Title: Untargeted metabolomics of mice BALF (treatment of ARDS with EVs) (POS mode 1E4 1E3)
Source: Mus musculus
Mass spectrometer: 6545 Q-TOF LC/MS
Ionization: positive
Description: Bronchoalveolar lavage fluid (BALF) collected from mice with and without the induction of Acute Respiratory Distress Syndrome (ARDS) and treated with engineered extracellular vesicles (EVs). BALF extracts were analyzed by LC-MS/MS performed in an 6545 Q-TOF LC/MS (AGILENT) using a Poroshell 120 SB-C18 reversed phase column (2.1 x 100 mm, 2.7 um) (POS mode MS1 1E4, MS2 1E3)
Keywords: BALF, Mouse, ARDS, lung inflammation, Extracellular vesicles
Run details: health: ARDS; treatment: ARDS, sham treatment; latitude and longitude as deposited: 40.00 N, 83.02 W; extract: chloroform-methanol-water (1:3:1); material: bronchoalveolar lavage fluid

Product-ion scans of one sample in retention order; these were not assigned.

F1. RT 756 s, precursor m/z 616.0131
89.0606, 1
210.1116, 1
483.2461, 1
542.6648, 1
587.6174, 1
599.9898, 1
600.3192, 1
601.3301, 1
609.3305, 1
616.0136, 100

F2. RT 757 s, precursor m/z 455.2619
89.0611, 3
133.0859, 2
177.1125, 4
182.0973, 2
219.1128, 3
221.1354, 2
243.1542, 7
248.7977, 5
263.1387, 2
277.8069, 3
340.9418, 2
342.9961, 2
352.7092, 2
395.6841, 2
444.5129, 2
446.0134, 2
451.2727, 3
455.2601, 100

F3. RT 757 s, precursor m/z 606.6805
263.1365, 1
277.8117, 2
351.1861, 2
410.2407, 1
425.4790, 1
523.2791, 1
550.2312, 1
555.3998, 2
555.4758, 1
563.0063, 1
584.9818, 1
586.6917, 2
587.0110, 1
587.3484, 3
601.9223, 1
606.6800, 100

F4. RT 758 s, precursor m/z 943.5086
784.9227, 1
799.9698, 1
839.7025, 1
841.2300, 3
889.5685, 3
905.7606, 3
911.3687, 2
915.9587, 3
920.5093, 6
920.9899, 3
937.0176, 3
938.7839, 3
940.3876, 1
940.8665, 3
941.3007, 1
941.7614, 3
941.9545, 1
943.5103, 100

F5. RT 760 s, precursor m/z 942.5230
526.6525, 1
881.7620, 2
905.3570, 1
910.5068, 1
913.0496, 3
919.2609, 2
933.5008, 1
942.5235, 100

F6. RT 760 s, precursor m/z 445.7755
89.0602, 4
102.0693, 2
124.0805, 3
133.0856, 9
155.1002, 3
177.1116, 6
199.1250, 3
221.1409, 10
243.1514, 10
265.1666, 9
280.1786, 5
287.1741, 2
309.1949, 7
323.8715, 4
324.2056, 4
353.2166, 3
424.3244, 2
445.7774, 100

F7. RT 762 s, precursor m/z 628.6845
89.0609, 2
133.0822, 1
177.1145, 1
205.1395, 2
265.1639, 1
520.6522, 1
568.7809, 2
588.7518, 2
608.6966, 2
609.0154, 2
621.1834, 2
621.9992, 2
623.6924, 2
624.8235, 2
625.7693, 3
626.6109, 2
626.7997, 2
628.6817, 100

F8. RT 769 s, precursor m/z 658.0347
133.0839, 2
293.8158, 2
309.1965, 2
324.8672, 1
431.9002, 2
452.2911, 1
628.6095, 3
638.0660, 4
638.3698, 6
638.7142, 2
652.7021, 2
653.0375, 3
655.6845, 3
658.0334, 100

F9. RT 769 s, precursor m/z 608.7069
89.0579, 3
133.0842, 4
177.1112, 3
200.1264, 2
221.1363, 3
232.1292, 2
243.1519, 7
265.1680, 2
309.1887, 4
309.8607, 2
331.7171, 3
353.2087, 3
419.2416, 2
419.2646, 2
481.2349, 2
507.3019, 2
540.5761, 2
608.7047, 100

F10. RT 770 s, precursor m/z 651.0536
89.0594, 1
117.0931, 1
199.1284, 1
277.8160, 1
297.1291, 1
384.2297, 2
490.9957, 2
548.3268, 1
575.3577, 1
601.0062, 2
630.7023, 1
636.8428, 1
638.3449, 2
645.0471, 3
649.1688, 3
649.2978, 3
649.4194, 1
651.0541, 100

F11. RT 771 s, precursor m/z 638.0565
102.0671, 1
177.1150, 1
199.1291, 1
221.1410, 3
243.1450, 1
289.1648, 1
309.1869, 1
397.2399, 1
441.2754, 1
441.7747, 1
463.2841, 1
507.3088, 1
529.3280, 1
608.7003, 1
615.2521, 1
638.0566, 100

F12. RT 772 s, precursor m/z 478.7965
133.0842, 4
177.1143, 2
177.9399, 2
199.1275, 3
221.1402, 5
221.8086, 2
235.8124, 3
243.1525, 4
265.1639, 5
287.1907, 3
309.1878, 3
323.8686, 5
324.2045, 3
367.8939, 2
397.2430, 3
403.0855, 3
411.9273, 3
478.7955, 100

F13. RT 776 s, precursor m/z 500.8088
73.0650, 2
89.0618, 2
102.0678, 2
133.0877, 7
146.0900, 2
177.1124, 4
243.1542, 3
265.1643, 8
280.1750, 4
287.1847, 2
288.1289, 2
309.1969, 4
324.2063, 1
353.2211, 3
397.2458, 2
412.2474, 2
455.9475, 2
500.8092, 100

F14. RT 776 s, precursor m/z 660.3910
81.0722, 1
133.0832, 2
207.1157, 2
254.1437, 1
287.1736, 2
323.1800, 4
419.2569, 1
433.9218, 1
580.6659, 3
652.5111, 2
653.5093, 1
654.4190, 4
654.8491, 3
655.5624, 4
655.6709, 1
657.4497, 4
658.3320, 1
660.3903, 100

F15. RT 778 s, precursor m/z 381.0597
83.0835, 17
89.0598, 78
151.1119, 32
174.0704, 29
193.0477, 27
196.0847, 100
196.1215, 10
205.0833, 69
215.0332, 47
265.0334, 40
279.0459, 7
293.0331, 39
303.8317, 14
312.0230, 34
333.7944, 8
337.0211, 37
337.4104, 20
349.0847, 6

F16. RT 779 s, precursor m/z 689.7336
73.0620, 1
124.0832, 2
177.1109, 1
190.1157, 2
232.1309, 1
265.1622, 1
287.1702, 2
331.2062, 2
375.2287, 1
408.2225, 1
521.9709, 1
602.2863, 1
638.8034, 1
657.1132, 2
673.2255, 1
683.1614, 1
684.8256, 1
689.7322, 100

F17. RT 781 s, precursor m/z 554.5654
67.0157, 12
71.0483, 4
73.0635, 6
89.0596, 39
133.0858, 15
144.0770, 18
166.0912, 13
177.1143, 4
188.1034, 8
191.7675, 4
199.0934, 5
210.1184, 4
221.1388, 5
232.1293, 8
331.1658, 4
543.5488, 5
549.6339, 4
554.5583, 100

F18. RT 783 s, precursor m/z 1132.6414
852.6528, 1
1053.2584, 1
1099.6667, 1
1123.6230, 1
1124.1570, 1
1130.9547, 1
1132.6483, 100

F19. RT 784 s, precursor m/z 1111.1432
1110.2360, 2
1110.5438, 1
1110.6417, 64
1110.7621, 5
1110.8440, 3
1110.9255, 1
1111.0291, 1
1111.1426, 100
1111.4083, 1
1111.4984, 1
1111.6426, 52

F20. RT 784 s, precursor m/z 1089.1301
885.3597, 1
1086.6881, 2
1089.1304, 100

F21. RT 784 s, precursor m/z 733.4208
167.0939, 1
210.1205, 1
523.6025, 1
622.9344, 1
693.6978, 1
709.8094, 1
723.3729, 2
729.1839, 1
730.1452, 1
733.4185, 100

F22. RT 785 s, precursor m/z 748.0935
66.0513, 1
131.0689, 1
133.0870, 1
606.4944, 2
623.2612, 1
653.6340, 1
733.7347, 2
746.4434, 2
748.0923, 100

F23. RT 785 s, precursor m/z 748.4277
636.1916, 1
725.8049, 2
733.3951, 1
742.7715, 1
748.4264, 100

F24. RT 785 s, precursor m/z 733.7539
698.7417, 1
718.0826, 2
731.0829, 2
732.1124, 2
733.7524, 100

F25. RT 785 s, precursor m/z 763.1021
222.1365, 1
664.3928, 1
705.3514, 2
730.9825, 1
737.3301, 1
737.6331, 2
741.7708, 1
742.0897, 1
743.0042, 1
747.6338, 1
748.0714, 1
748.4273, 1
754.1439, 1
756.0688, 1
757.4155, 1
760.9857, 2
761.0504, 1
763.1022, 100

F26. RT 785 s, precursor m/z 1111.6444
87.0895, 1
329.1909, 1
1102.9697, 1
1104.5863, 1
1111.6445, 100

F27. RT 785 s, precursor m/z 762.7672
69.0685, 1
603.4789, 1
607.0190, 1
638.0173, 1
736.1961, 2
737.0607, 1
741.7653, 1
747.6440, 2
756.0783, 1
757.3168, 1
759.0856, 2
759.3495, 1
761.1899, 2
762.7677, 100

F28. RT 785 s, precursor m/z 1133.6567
1132.5439, 1
1132.6704, 1
1132.7043, 1
1133.0194, 1
1133.1538, 100
1133.2919, 3
1133.3610, 2
1133.5474, 1
1133.6560, 68
1133.9484, 2
1134.0159, 1

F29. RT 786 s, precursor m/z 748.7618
134.0939, 1
166.0864, 1
257.8089, 1
550.8198, 1
642.0002, 1
671.5300, 1
745.4969, 2
745.6367, 2
746.8132, 2
747.0453, 2
748.7614, 100

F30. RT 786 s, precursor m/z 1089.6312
647.0351, 1
804.3679, 1
1089.6295, 100
